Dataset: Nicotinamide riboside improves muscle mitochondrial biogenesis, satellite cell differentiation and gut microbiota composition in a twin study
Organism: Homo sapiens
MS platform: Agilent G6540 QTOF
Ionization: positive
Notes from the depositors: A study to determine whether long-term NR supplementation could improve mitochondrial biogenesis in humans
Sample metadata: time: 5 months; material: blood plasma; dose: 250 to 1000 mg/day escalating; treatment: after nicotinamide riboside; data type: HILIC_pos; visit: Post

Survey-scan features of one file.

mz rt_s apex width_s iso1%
409.370 370 6.1e2 4 -
139.049 370 5.5e2 3 -
88.040 370 4.4e2 3 -
169.061 371 6.1e2 11 -
152.117 371 5.9e2 4 -
439.384 371 5.7e2 10 -
527.435 371 5.3e2 3 -
513.416 371 4.4e2 17 -
223.988 372 7.2e2 9 -
336.318 372 6.9e2 7 -
208.132 372 6.3e2 18 -
363.310 372 4.9e2 16 -
364.341 373 8.6e2 83 -
114.092 373 4.8e2 7 -
173.130 373 4.5e2 4 -
300.108 373 9.7e2 2 -
537.535 373 8.6e2 27 -
279.161 373 5.4e2 6 -
311.313 373 5.0e2 26 -
196.145 373 4.9e2 6 -
322.288 373 4.8e2 9 -
309.228 373 4.3e2 32 -
276.197 374 5.7e2 20 -
182.985 374 5.0e2 6 -
257.221 374 4.5e2 3 -
182.962 375 7.1e2 5 -
156.113 375 4.1e2 9 -
162.076 376 1.2e3 3 -
663.454 376 1.2e3 37 -
167.013 376 5.0e2 10 -
358.367 376 4.7e2 10 -
225.129 377 6.2e2 9 -
111.091 377 4.0e2 5 -
199.131 378 5.7e2 9 -
584.473 378 5.7e2 46 -
207.014 378 5.0e2 6 -
152.032 378 2.2e3 3 -
369.046 378 1.4e3 4 -
331.093 378 1.3e3 4 -
609.195 378 1.1e3 2 -
371.046 378 7.2e2 3 -
205.119 378 6.5e2 5 -
151.048 379 2.0e3 2 -
492.127 379 1.9e3 3 28
477.162 379 1.9e3 4 -
159.150 379 1.5e3 4 -
514.106 379 1.3e3 4 -
510.114 379 1.2e3 2 -
488.132 379 1.2e3 2 -
337.109 379 1.2e3 4 -
540.234 379 7.9e2 4 -
416.146 379 6.3e2 5 -
527.433 379 6.2e2 32 -
682.158 379 6.0e2 2 -
537.096 379 6.0e2 3 -
643.272 379 5.2e2 2 -
631.177 379 3.9e2 2 -
184.144 379 2.3e3 6 -
347.064 379 1.5e3 4 -
809.523 379 1.1e3 4 60
359.090 379 1.1e3 4 -
521.127 379 6.2e2 2 -
243.287 379 5.7e2 13 -
59.060 379 5.2e2 5 -
432.122 379 5.1e2 4 -
353.074 379 5.1e2 4 -
141.066 380 6.5e2 10 -
378.323 380 6.3e2 10 -
565.566 380 4.8e2 27 -
142.099 380 4.6e2 4 -
380.337 381 8.6e2 16 -
162.113 381 6.8e2 23 -
350.326 381 1.4e3 37 -
263.121 381 4.1e2 4 -
190.119 382 1.8e3 2 -
309.986 382 7.7e2 6 -
195.186 382 6.0e2 4 -
188.175 382 2.3e3 3 -
435.324 382 8.7e2 7 -
707.491 382 5.7e2 52 -
170.128 382 4.9e2 12 -
451.052 383 5.6e2 6 -
157.132 383 5.0e2 7 -
181.133 383 4.5e2 12 -
223.217 383 4.1e2 9 -
493.084 384 6.8e2 6 -
162.075 384 5.9e2 6 -
152.118 384 4.5e2 9 -
139.051 384 4.2e2 7 -
468.091 385 5.9e2 4 -
1427.998 385 5.3e2 10 -
184.073 385 4.3e2 4 -
478.064 385 2.1e3 3 -
824.071 385 1.6e3 3 -
716.010 385 1.2e3 12 39
1082.999 385 8.2e2 13 39
823.065 385 6.3e2 2 -
887.508 385 5.4e2 3 88
1405.016 386 1.1e3 7 114
217.116 386 4.8e2 5 -
1059.008 387 1.5e3 7 -
344.013 387 1.0e3 10 -
1435.956 387 9.0e2 4 -
302.019 387 8.9e2 7 -
1382.032 387 8.9e2 6 -
150.076 387 8.5e2 4 -
703.518 387 5.6e2 7 -
146.082 387 5.4e2 5 -
1090.953 387 4.7e2 5 -
285.296 387 4.5e2 11 -
72.081 387 3.9e2 5 -
1074.975 387 3.8e2 10 -
1383.032 387 1.8e3 5 -
1036.029 387 1.8e3 6 -
1436.956 387 1.6e3 6 120
690.023 387 1.3e3 9 -
1092.955 387 9.2e2 7 52
1035.031 387 7.6e2 6 -
114.056 387 6.4e2 9 -
1058.012 387 6.1e2 7 -
1404.016 387 5.9e2 8 -
571.460 387 5.3e2 29 -
1434.955 387 4.8e2 7 -
1421.986 387 4.5e2 7 -
251.156 387 4.4e2 6 -
219.098 387 4.4e2 4 -
166.086 387 4.4e2 22 -
363.309 387 4.2e2 16 -
689.016 387 3.8e2 6 -
1407.025 388 1.2e3 9 45
876.016 388 5.8e2 6 77
203.064 388 5.3e2 35 -
331.052 388 5.3e2 7 -
1428.999 388 5.2e2 12 -
256.174 388 5.1e2 9 -
378.322 388 5.0e2 4 -
1075.981 388 4.7e2 7 -
333.299 388 4.2e2 33 -
243.135 388 4.0e2 10 -
347.312 388 3.8e2 4 -
231.098 389 9.8e2 2 -
1381.029 389 7.3e2 5 -
276.194 389 6.2e2 7 -
227.171 389 5.3e2 7 -
730.975 389 4.4e2 15 -
1233.516 389 4.0e2 6 -
367.991 389 1.8e3 18 -
308.295 389 9.0e2 9 -
787.952 389 8.6e2 7 36
1091.949 389 7.4e2 7 -
232.015 389 7.1e2 4 -
336.320 389 6.2e2 10 -
226.177 389 6.1e2 5 -
786.954 389 6.0e2 9 -
1076.986 389 5.4e2 8 -
675.675 389 4.4e2 24 -
1421.487 389 4.3e2 4 -
295.213 389 4.1e2 8 -
337.143 389 3.8e2 7 -
257.224 389 3.8e2 6 -
712.003 390 6.7e2 8 -
639.107 390 5.7e2 10 -
208.134 390 5.6e2 17 -
729.974 390 4.9e2 2 -
1386.056 390 4.3e2 3 -
303.026 390 4.2e2 9 -
516.103 390 4.2e2 2 -
713.002 390 1.0e3 13 -
1080.990 390 5.3e2 13 -
734.977 390 4.2e2 11 -
367.005 390 4.0e2 6 -
1097.966 390 4.0e2 7 -
226.159 391 5.6e2 15 -
165.112 391 5.0e2 5 -
1426.999 391 4.2e2 9 -
425.364 391 4.1e2 11 -
737.989 391 3.9e2 6 -
1081.991 392 8.8e2 13 -
251.185 392 5.0e2 20 -
229.197 392 4.8e2 27 -
702.529 392 4.4e2 7 -
1103.967 392 4.3e2 6 -
446.941 392 3.8e2 6 -
493.065 392 1.1e3 4 -
435.324 392 6.8e2 7 -
199.130 392 6.5e2 7 -
288.155 392 5.0e2 2 -
139.050 392 4.5e2 4 -
129.065 392 4.3e2 4 -
839.072 392 4.1e2 2 -
336.312 392 3.9e2 3 -
521.105 393 2.3e3 3 -
544.094 393 2.3e3 3 16
113.071 393 1.8e3 3 -
867.114 393 1.7e3 2 87
889.095 393 1.0e3 3 -
890.102 393 1.0e3 2 -
115.087 393 9.1e2 4 -
141.066 393 8.1e2 2 -
70.065 393 7.9e2 2 -
543.088 393 7.8e2 3 -
494.070 393 7.6e2 2 -
116.070 393 7.2e2 15 -
566.078 393 7.1e2 3 -
312.324 393 5.6e2 15 -
227.154 393 5.4e2 5 -
243.206 393 4.0e2 26 -
217.155 393 8.9e2 2 -
149.024 393 5.3e2 8 -
628.498 393 5.0e2 12 -
210.160 394 5.1e2 5 -
1104.976 394 4.0e2 8 -
130.159 395 1.9e3 75 -
204.153 395 1.6e3 3 -
164.091 395 1.3e3 2 -
487.947 395 9.5e2 20 -
217.119 395 9.3e2 6 -
390.981 395 8.7e2 14 -
513.420 395 7.8e2 13 -
381.986 395 6.1e2 9 -
809.931 395 5.8e2 8 -
453.398 395 4.4e2 13 -
242.223 395 4.3e2 7 -
1062.011 395 4.2e2 4 -
196.061 395 2.1e3 2 -
736.989 395 1.1e3 12 -
384.348 395 1.0e3 26 -
735.982 395 1.0e3 16 -
382.992 396 6.3e2 20 -
527.440 396 4.6e2 7 -
199.134 396 6.5e2 2 -
336.315 396 5.8e2 4 -
1113.931 396 4.7e2 15 -
351.329 396 4.4e2 24 -
488.949 397 6.3e2 13 -
279.158 397 4.9e2 7 -
384.399 397 4.2e2 5 -
59.060 397 4.1e2 9 -
157.061 398 8.5e2 6 -
389.973 398 6.7e2 9 -
148.078 398 5.6e2 5 -
497.423 398 5.2e2 17 -
266.222 398 4.4e2 16 -
566.572 398 4.0e2 4 -
614.484 398 8.2e2 72 -
380.337 398 8.1e2 22 -
193.142 398 6.0e2 10 -
227.175 398 5.9e2 18 -
272.232 398 4.4e2 15 -
226.185 399 4.9e2 3 -
340.351 399 4.1e2 19 -
223.989 400 5.5e2 15 -
365.105 400 6.1e2 7 -
123.055 400 4.4e2 7 -
322.287 401 5.4e2 31 -
145.985 401 5.1e2 7 -
317.057 401 5.0e2 12 -
740.999 401 4.2e2 10 -
199.131 401 6.6e2 7 -
423.999 401 5.9e2 9 -
112.039 401 5.4e2 5 -
538.538 401 5.3e2 36 -
395.997 401 4.2e2 8 -
745.953 401 3.9e2 10 -
750.968 402 3.8e2 10 -
724.980 403 1.0e3 13 51
746.961 403 9.7e2 12 60
227.170 403 8.1e2 5 -
483.409 403 7.9e2 9 -
399.980 403 3.9e2 5 -
600.470 403 6.3e2 8 -
381.339 403 3.9e2 9 -
201.085 403 3.9e2 5 -
189.087 404 1.1e3 5 -
585.072 404 9.1e2 4 -
398.977 404 8.4e2 11 -
487.945 404 5.8e2 4 -
584.065 404 4.8e2 4 -
237.234 404 4.8e2 11 -
152.117 404 4.7e2 20 -
257.221 404 4.6e2 17 -
169.060 404 4.5e2 6 -
104.070 404 1.6e3 19 -
563.090 404 1.1e3 3 -
595.045 404 9.9e2 3 -
562.084 404 6.9e2 2 -
617.023 404 6.0e2 5 -
384.402 404 4.6e2 9 -
167.013 404 4.3e2 4 -
244.192 405 9.9e2 34 -
584.468 405 4.2e2 7 -
114.091 405 4.0e2 3 -
419.997 406 1.4e3 14 38
364.340 406 8.7e2 10 -
924.019 406 8.0e2 12 -
728.982 406 5.0e2 4 -
145.076 406 4.2e2 20 -
219.095 406 3.9e2 2 -
310.311 406 1.7e3 63 -
212.144 406 7.8e2 35 -
237.232 406 5.9e2 18 -
185.128 406 4.0e2 4 -
679.511 406 3.9e2 37 -
193.144 407 7.2e2 22 -
251.184 407 5.5e2 9 -
135.067 407 4.4e2 6 -
226.179 407 4.3e2 10 -
615.485 407 3.9e2 15 -
377.324 407 4.4e2 34 -
123.055 407 4.1e2 23 -
123.085 408 1.3e3 20 -
114.055 408 4.9e2 12 -
90.935 408 4.8e2 49 -
185.056 409 9.7e2 3 -
311.313 409 4.0e2 23 -
183.114 409 3.8e2 2 -
336.320 409 9.0e2 15 -
157.170 409 6.1e2 4 -
111.055 410 7.5e2 10 -
205.082 411 9.1e2 9 -
103.050 411 4.9e2 12 -
424.002 411 4.3e2 9 -
219.099 411 8.6e2 2 -
243.287 411 7.1e2 7 -
476.945 411 3.8e2 7 -
56.049 411 3.8e2 6 -
382.924 412 5.0e2 6 -
453.397 412 4.2e2 19 -
175.144 412 1.9e3 4 -
436.338 412 8.9e2 5 -
226.157 412 6.7e2 11 -
187.072 412 5.4e2 5 -
169.061 412 4.7e2 7 -
377.328 413 5.1e2 8 -
130.049 413 5.0e2 9 -
924.010 413 4.6e2 7 -
138.056 413 4.2e2 12 -
413.268 413 3.8e2 13 -
428.337 414 5.9e2 19 -
468.966 414 8.0e2 7 42
485.993 414 7.0e2 7 -
172.957 415 4.4e2 8 -
322.285 415 4.4e2 10 -
384.402 415 4.2e2 7 -
134.044 415 1.1e3 2 -
225.131 416 6.0e2 15 -
165.112 416 5.0e2 5 -
469.392 416 5.0e2 28 -
237.234 416 3.8e2 5 -
59.060 417 3.8e2 6 -
227.174 417 7.8e2 10 -
534.041 418 6.9e2 5 -
501.078 418 6.6e2 5 -
395.357 418 4.4e2 4 -
523.061 418 4.4e2 5 -
502.086 418 1.2e3 5 -
387.048 418 1.0e3 3 -
556.023 418 5.0e2 5 -
409.371 418 4.5e2 15 -
546.051 418 3.9e2 4 -
200.041 419 1.6e3 5 -
373.067 419 1.0e3 3 -
524.068 419 7.8e2 5 -
218.000 419 7.1e2 4 -
199.129 419 5.6e2 8 -
577.998 419 3.8e2 5 -
365.065 420 1.0e3 4 -
83.060 420 4.1e2 7 -
155.081 420 3.9e2 7 -
226.160 420 7.1e2 8 -
308.296 422 6.8e2 3 -
266.221 422 3.8e2 12 -
312.325 422 6.6e2 26 -
111.055 422 6.3e2 7 -
195.148 422 3.9e2 4 -
165.112 423 5.4e2 5 -
203.064 423 4.0e2 15 -
126.103 424 1.5e3 3 -
516.101 424 5.0e2 4 -
380.337 425 8.2e2 35 -
125.071 425 7.5e2 6 -
114.055 425 4.5e2 10 -
513.419 425 4.4e2 11 -
378.320 425 3.9e2 9 -
168.122 425 6.4e2 32 -
171.150 425 6.3e2 7 -
469.392 425 4.8e2 14 -
226.185 426 4.7e2 7 -
212.145 427 8.9e2 12 -
184.986 427 8.7e2 12 -
195.186 427 5.3e2 5 -
239.152 427 5.1e2 5 -
540.449 428 5.0e2 6 -
571.457 428 4.7e2 10 -
371.213 428 1.4e3 2 -
130.098 428 1.3e3 4 -
205.154 428 6.5e2 4 -
219.085 428 5.9e2 4 -
186.982 428 3.9e2 7 -
275.043 428 3.8e2 4 -
